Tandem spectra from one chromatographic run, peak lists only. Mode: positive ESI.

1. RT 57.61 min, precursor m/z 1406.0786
strong (>30%): 364.2211 702.5731 703.5898 704.5446
medium (5-30%): 339.2521 340.3156 365.2234 366.2181 561.5012 562.5281 563.5898 924.8446 925.8208 926.8267
weak (<5%): 341.3055 390.3216 391.2035 462.3185 463.4406 684.6118 685.6008 686.6401 705.1815 952.8220 1264.9984

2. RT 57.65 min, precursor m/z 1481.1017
strong (>30%): 720.8030 734.7178 735.7877 746.7136 747.7056 748.8031 760.7295
medium (5-30%): 389.4045 638.7456 703.8068 721.8262 733.7750 749.7684 761.7475 775.8421 777.7411 778.6636 779.7128 917.9935 918.8055 1422.2645
weak (<5%): 702.7460 720.0579 732.6543 930.1573 930.9076 1335.0596 1336.0511

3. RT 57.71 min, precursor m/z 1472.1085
strong (>30%): 629.7466 770.6454
medium (5-30%): 562.6611 702.6765 768.7896 769.6133 992.9075 1187.7802 1411.0685 1453.4612
weak (<5%): 571.3761 626.4202 628.3994 710.7172 723.7556 749.1709 794.6815 808.8271 850.5486 868.9192 909.6545 910.6848 1053.0087 1095.7850 1133.5770 1167.8645 1188.7432 1454.1002

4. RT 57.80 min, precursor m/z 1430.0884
strong (>30%): 390.2618 702.5952 728.6356 950.7806
medium (5-30%): 339.2731 364.2481 561.5743 587.5691 728.0211
weak (<5%): 392.3530 462.3297 684.5742 701.3260 710.6076 725.6363 726.5851 978.9589 1289.2065

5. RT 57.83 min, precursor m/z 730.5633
strong (>30%): 184.0731 339.2895 340.2926 341.2952
medium (5-30%): 266.2821 390.2756 391.2819 392.2834
weak (<5%): 135.1167 164.9362 292.3029 293.3044 294.3021 372.7860 427.3340 446.1880 557.4030 669.8649 680.7363

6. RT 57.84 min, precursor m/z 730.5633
strong (>30%): 390.3210 391.3063 392.2887
medium (5-30%): 339.2831 340.3093 341.3204 712.6461
weak (<5%): 184.0054 292.3546 293.2850 561.6154 589.6713 711.7599

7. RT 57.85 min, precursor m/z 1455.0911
strong (>30%): 390.3167 613.6697 728.6011 753.7030 754.6824
medium (5-30%): 339.3205 364.2937 392.3368 587.7367 702.5829 703.6277 704.7445 752.6880 976.1038 976.9230
weak (<5%): 361.3838 365.3372 389.3945 393.3995 462.3795 561.7037 563.6519 611.6569 612.7788 710.6915 751.8202 926.1527 953.9742

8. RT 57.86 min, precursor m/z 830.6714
strong (>30%): 631.6753 645.6856 771.5525 812.7534
medium (5-30%): 184.0242 383.2768 647.6633 668.7609 689.7888 757.5938 772.6909 787.6681 813.6573
weak (<5%): 367.3615 382.3853 444.4728 536.4749 605.6899 609.1205 629.7158 630.6951 707.7186 708.7078 732.8615 742.9978 748.7421 768.8000 803.4960

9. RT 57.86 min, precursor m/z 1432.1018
strong (>30%): 339.2893 340.2926
medium (5-30%): 95.0852 341.2956 364.2601 390.2766 391.2801 563.5377
weak (<5%): 97.0640 97.1006 107.0859 109.1010 121.1010 135.1162 186.0169 247.2404 248.2474 265.2532 266.2862 279.2679 279.3248 292.2988 308.2947 311.2591 320.7552 365.2622 588.5380 884.6371

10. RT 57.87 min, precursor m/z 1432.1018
strong (>30%): 390.3032 563.6424 702.5568 703.6644 704.6720 728.6353 729.6731 730.6658 951.9268 952.9095
medium (5-30%): 339.3108 340.3270 364.2787 365.2976 391.3342 392.4154 561.6364 562.6782 587.6517 588.6964 589.6713 950.9091
weak (<5%): 341.3520 462.3910 463.4175 710.7705 711.7106 712.7612

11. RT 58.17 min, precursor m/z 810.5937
strong (>30%): 146.9819 184.0733 605.5510 627.5323
medium (5-30%): 606.5537 628.5358 751.5248 752.5287 810.5983
weak (<5%): 95.0853 109.1011 124.9999 147.9853 185.0770 265.2526 267.2680 467.2538 469.2687 506.3611

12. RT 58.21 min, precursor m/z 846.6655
strong (>30%): 787.6532 788.7394
medium (5-30%): 184.0231 661.8029 705.6920 786.7072
weak (<5%): 552.5618 564.4180 659.7289 660.7891 663.7775 704.5813 828.9323 829.8654

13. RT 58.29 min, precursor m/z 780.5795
strong (>30%): 387.2895 388.2929 389.2957
medium (5-30%): 262.2529 294.3155 295.3188 362.2770 392.2920 393.2956 394.2983 600.5709 721.5147
weak (<5%): 91.0539 93.0696 95.0853 107.0854 109.1009 119.0854 121.1012 133.1011 146.9818 184.0732 250.2526 361.2740 363.2806 588.5721 602.5865 780.5831

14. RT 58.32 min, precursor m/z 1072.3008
strong (>30%): 355.1710 356.2137 429.2257 430.1863 503.2602 504.2504 1038.4132
medium (5-30%): 267.1151 281.1179 282.1559 299.0734 325.0554 341.1209 342.1234 371.2429 372.1419 445.3582 446.2528 577.3401 578.3834 800.4045 1022.2080 1037.5291
weak (<5%): 251.0607 265.0710 269.0338 297.2056 1036.1951

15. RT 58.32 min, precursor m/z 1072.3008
strong (>30%): 355.1155 429.1410 503.1979 1037.2869
medium (5-30%): 266.9761 281.0453 341.1815 371.2057 445.1608 577.1007 1036.2687
weak (<5%): 221.0889 249.0036 251.0416 265.1984 269.0172 285.1018 297.1654 299.0847 325.1090 359.0348 369.2169 415.1130 519.2480 799.1187 815.0954 1021.3078 1035.1967

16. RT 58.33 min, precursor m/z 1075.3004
strong (>30%): 355.1010 356.1789 430.1770 1040.3038
medium (5-30%): 267.0375 281.1001 282.1356 283.0804 341.0060 342.0410 357.1144 358.1661 371.1710 372.1649 429.0977 431.1443 432.1602 445.3050 446.2187 447.1749 503.1891 504.3226 505.2105 506.1915 580.2270 1024.1713 1038.5245 1039.5487

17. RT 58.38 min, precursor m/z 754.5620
strong (>30%): 392.3351 393.3148 394.3121 613.5762 736.6236
medium (5-30%): 361.2897 362.2870 363.2921 390.3763
weak (<5%): 269.2761 295.3214 365.3220 416.3224 629.6256 630.6116 695.5592 735.6828

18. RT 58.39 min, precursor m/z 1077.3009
strong (>30%): 1077.3032
medium (5-30%): 355.0311 356.0265 357.0511 431.1520 1041.1552 1042.2620
weak (<5%): 281.0573 282.0062 283.0872 341.0727 343.0486 358.0701 359.1097 360.0375 429.1859 430.0768 432.1544 433.1862 445.2150 448.1928 503.2099 504.1646 505.1971 506.2034 507.1290 580.1916 1026.2905

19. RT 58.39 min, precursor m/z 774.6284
strong (>30%): 184.0732
medium (5-30%): 164.0084 185.0769 186.0776 633.5213 731.4990
weak (<5%): 120.9660 124.9998 145.9979 307.2993 463.2222 611.5396

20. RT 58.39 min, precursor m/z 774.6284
strong (>30%): 184.0206 731.5705
medium (5-30%): 184.9794 414.3000 633.6137 651.6024
weak (<5%): 185.9934 383.2823 463.2820 481.2856

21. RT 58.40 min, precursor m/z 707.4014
strong (>30%): 321.9765 333.3292 351.3334 690.2116
medium (5-30%): 183.9944 439.2086 587.5610 609.5866
weak (<5%): 165.1263 185.0506 237.2325 371.0668 441.1946 467.2560 561.4554 564.6381 565.6346 566.5887 583.6685 688.6362 690.8779

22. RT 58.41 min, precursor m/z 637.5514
strong (>30%): 307.3170
medium (5-30%): 289.2576 305.2664 311.2397 581.3361 619.6400
weak (<5%): 135.1314 149.0686 157.0982 159.0465 171.1395 183.0814 195.1273 197.1812 199.1267 201.1344 213.1719 225.1363 227.1655 293.2071 313.2925 331.3715 333.3628 341.3014 549.3703 563.6819 601.6920 620.5681

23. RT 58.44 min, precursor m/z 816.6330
strong (>30%): 183.9928
medium (5-30%): 184.9823 185.9816 757.5309 773.5042
weak (<5%): 369.2076 505.3623 551.5041 552.5427 675.6652 693.4905

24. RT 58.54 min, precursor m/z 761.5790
strong (>30%): 183.9766
medium (5-30%): 184.9642 294.2804 295.2728
weak (<5%): 296.2928 320.3428 448.4266 636.6800

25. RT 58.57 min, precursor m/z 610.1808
strong (>30%): 221.0845 355.0698
medium (5-30%): 147.0657 149.0449 239.0952 266.9991 281.0513 285.0098 299.0616 400.9845 415.0370
weak (<5%): 167.0556 225.0430 326.9658 339.0385 341.0184 344.9768 418.9952 489.0558

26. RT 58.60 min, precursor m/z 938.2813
strong (>30%): 149.0448 237.0792 266.9988 281.0510 285.0096 299.0616 341.0177 355.0700 359.0291
medium (5-30%): 147.0655 207.0326 221.0837 223.0639 225.0427 268.9790 324.9856 504.3496 568.6022
weak (<5%): 124.9983 167.0559 190.0947 239.0945 311.0951 326.9672 344.9763 532.3788 594.5875 695.0612

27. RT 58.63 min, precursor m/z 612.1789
strong (>30%): 221.0844 355.0699 356.0706 357.0676
medium (5-30%): 147.0656 149.0449 222.0851 223.0809 239.0951 266.9989 267.9991 268.9963 281.0511 282.0517 283.0485 285.0098 286.0100 287.0069 299.0616 301.0591 400.9840 401.9845 402.9822 417.0347 420.9935
weak (<5%): 151.0416 300.0621 416.0371

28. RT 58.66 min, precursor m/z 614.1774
strong (>30%): 149.0449 151.0415 221.0842 222.0852 223.0808 268.9958 281.0511 282.0515 283.0484 285.0094 286.0100 287.0068 288.0071 301.0587 357.0671 358.0675 359.0655 402.9814 404.9800
medium (5-30%): 147.0656 241.0914 266.9995 267.9993 269.9958 284.0495 289.0037 356.0700 403.9828

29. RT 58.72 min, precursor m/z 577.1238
strong (>30%): 149.0448 221.0842 281.0505 355.0694 400.9836
medium (5-30%): 109.1009 147.0655 167.0555 225.0426 239.0946 266.9984 285.0098 299.0608 326.9647 344.9763 415.0358 418.9943
weak (<5%): 95.0081 95.0852 97.1004 121.1018 145.0785 221.8755 264.2649 296.2942 313.3213 341.2647 349.2755

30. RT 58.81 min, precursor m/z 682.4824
strong (>30%): 311.3843 664.6944 665.6547
medium (5-30%): 220.2352 283.3186 310.3576 356.9239 395.4524 433.1637 441.3537 442.4193 468.5065 558.8338 584.8183 594.9888 615.7634 622.3091 622.9299 646.7693 663.8120 666.3501
weak (<5%): 186.1625 452.6643 506.6024 511.4370 535.8483 617.8175 647.8067

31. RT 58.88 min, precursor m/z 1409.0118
strong (>30%): 552.6583 605.7709 769.6511 776.6774 788.7809 810.2512 811.7969 1024.7616 1106.7021 1248.0317 1261.3053 1270.4558 1348.2502 1390.3867 1391.4496 1392.1133
medium (5-30%): 607.5482 782.6521 1349.4258

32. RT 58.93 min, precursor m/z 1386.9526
strong (>30%): 725.5269 811.6953
medium (5-30%): 782.4847 790.5327 810.6985 836.6122 1004.8064 1202.2238 1327.2208

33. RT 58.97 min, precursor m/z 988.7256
strong (>30%): 646.6874 808.6602 826.7414 970.8430
medium (5-30%): 352.2094 375.0933 556.2398 578.4528 611.8433 647.3233 718.4925 809.3085 810.7838 811.7584 824.8669 836.7862 862.2821 865.6341 890.6339 910.0457 914.0922 923.7931 928.7693 929.9478 930.8539 940.8235 952.9440 971.7391

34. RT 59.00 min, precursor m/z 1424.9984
strong (>30%): 724.7408 747.4956 748.8792 810.8315 836.8452 837.7605 1127.2136 1139.3871 1170.7668 1360.3723 1364.3669 1366.2644 1367.2880 1410.1401
medium (5-30%): 364.3055 638.7758 720.9424 776.5776 785.8311 801.6681 803.6848 804.9500 811.5365 978.2307 1006.7596 1019.9736 1052.0986 1122.8937

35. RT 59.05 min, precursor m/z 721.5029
strong (>30%): 184.0482
medium (5-30%): 185.1026 580.7303 597.8335
weak (<5%): 186.0018 476.6727 480.4904 576.6555 579.7736 604.6342 623.8382 633.1595 645.8369 665.3018 677.6744 678.8495 685.7333

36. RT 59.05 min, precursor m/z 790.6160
strong (>30%): 184.0157
medium (5-30%): 185.0307
weak (<5%): 186.0190 385.3113 406.3353 506.3514 605.6477 746.6709 747.6143

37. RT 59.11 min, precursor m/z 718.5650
strong (>30%): 184.0732
medium (5-30%): 339.2893 340.2927 341.2953 718.5724
weak (<5%): 325.2733 326.2767 327.2798 353.3051 354.3083 355.3107 378.2770 379.2801 380.2826 478.3280 577.5715

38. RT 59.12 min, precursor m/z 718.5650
strong (>30%): 183.9901 378.3123 379.2922 380.2942 393.3082 577.5971
medium (5-30%): 325.2714 326.2923 339.3015 340.3136 341.2956 364.2671 365.2792 392.3037 394.2896 699.6140 700.6490
weak (<5%): 280.3242 281.2900 327.2850 353.3118 354.3203 355.4017 366.3501 478.3933

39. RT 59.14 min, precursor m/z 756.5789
strong (>30%): 146.9818 184.0732 363.2892 364.2927 365.2954 697.5168
medium (5-30%): 164.0084 392.2936 393.2956 394.2988 551.5467 573.4758 593.5513 615.5158
weak (<5%): 95.0852 96.0890 109.1008 120.9668 121.1007 294.3144 295.3193 313.3282 366.3074 391.3169 447.0294 573.5542 713.4943 738.5683

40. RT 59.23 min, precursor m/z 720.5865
strong (>30%): 183.9955
medium (5-30%): 579.6423
weak (<5%): 184.9300 341.3834 380.3315 395.4816 482.4696 578.6910 597.6341 605.6733 703.7159

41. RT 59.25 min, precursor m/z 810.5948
strong (>30%): 146.9819 184.0733 605.5510 627.5322
medium (5-30%): 467.2535 606.5538 628.5359 751.5242 752.5286 810.6008
weak (<5%): 95.0853 97.1010 109.1011 124.9999 185.0772 207.9983 265.2526 267.2686 469.2686 504.3451 506.3603 526.3265

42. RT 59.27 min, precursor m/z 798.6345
strong (>30%): 183.9983 657.6655 798.6291
medium (5-30%): 184.9901 656.6920 739.6027 755.5825
weak (<5%): 185.9791 529.5015 591.5653 613.5869 615.6398 655.6844 738.7085

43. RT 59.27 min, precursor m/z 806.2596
strong (>30%): 184.0732 237.0794
medium (5-30%): 146.9818 185.0768 186.0778 238.0799 239.0758 311.0978 359.2578 413.3061 414.3083 665.5485 747.5280
weak (<5%): 91.0534 93.0695 95.0852 119.0855 131.0856 163.0601 164.0088 294.3159 312.0974 313.0960 360.2621 388.2931 392.2923 446.3387 643.5715

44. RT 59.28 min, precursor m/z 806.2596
strong (>30%): 757.2053
medium (5-30%): 184.1103 237.0530 238.0559 239.0592 392.3514 393.3361 413.3693 414.3809 418.3596 419.3751 446.3979 447.3994 606.6590 607.6710 665.6779 747.6690 787.7506
weak (<5%): 359.2990 360.2783 394.4056 444.3851 448.3936 605.6523 620.7578 755.4722 763.6213 788.6901

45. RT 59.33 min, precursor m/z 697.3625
strong (>30%): 323.3013 340.0195 680.2224
medium (5-30%): 305.2926
weak (<5%): 151.1249 209.2172 677.5948 678.5627

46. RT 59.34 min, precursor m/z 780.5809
strong (>30%): 388.3399 392.3497 393.3232 394.3174 418.3376 639.6227 762.6552
medium (5-30%): 360.2884 363.3083 364.2848 387.3367 389.3352 390.3128 391.4059 420.3589 421.3616 422.3467 721.5711 736.6083 761.6359
weak (<5%): 295.3512 359.2599 361.3028 417.4192 497.3636 597.5368 735.7633 737.6603

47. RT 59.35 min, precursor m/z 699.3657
strong (>30%): 280.3000 294.3156
medium (5-30%): 95.0844 109.1012 174.1394 266.2847 281.3026 295.3181 342.0027 344.4129 651.4031
weak (<5%): 111.1176 111.8704 127.9151 150.0177 386.7950 466.5120 483.3423 490.2119 649.0721

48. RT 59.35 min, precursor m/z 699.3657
strong (>30%): 280.3002 323.3447 325.3345 342.0341 681.7600 682.3835
medium (5-30%): 281.3284 294.3062 295.2788 305.3305 307.3399 340.0607 341.1008 552.7363 578.7099 655.9456 680.7224
weak (<5%): 151.0709 209.2416 266.3066 319.2144 322.3876 574.7861 600.5754 601.8126 639.7923 663.6024 679.6672

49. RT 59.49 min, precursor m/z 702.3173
strong (>30%): 339.2890 702.3203
medium (5-30%): 266.2838 364.2606
weak (<5%): 95.0855 109.1007 121.1010 135.1174 149.1309 192.2133 247.2400 265.2502 267.1449 275.7984 293.1583 311.2557 313.2741 316.7023 343.3597 418.7170 685.6144 685.8627 689.8746

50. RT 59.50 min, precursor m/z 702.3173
strong (>30%): 364.2740
medium (5-30%): 339.2758 392.3292 684.5873
weak (<5%): 311.2848 363.4344 365.0565 390.2549 462.3792

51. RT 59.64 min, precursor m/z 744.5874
strong (>30%): 184.0059 603.5996
medium (5-30%): 364.2747 365.2736 366.2706 380.3285 504.4838 684.4401 726.6677
weak (<5%): 184.7751 378.2887 379.2797 381.3064 391.3267 392.3503 393.3187 404.4211 405.3539 406.3403 480.4053 685.5422 725.6963

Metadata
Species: Homo sapiens
Mass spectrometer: LTQ Orbitrap Velos
Material: Calu-3 2B4 cells
Time: 7 hours
Method: lipidomics, positive mode
Treatment: MERS-CoV delta35 mutant infection
Study: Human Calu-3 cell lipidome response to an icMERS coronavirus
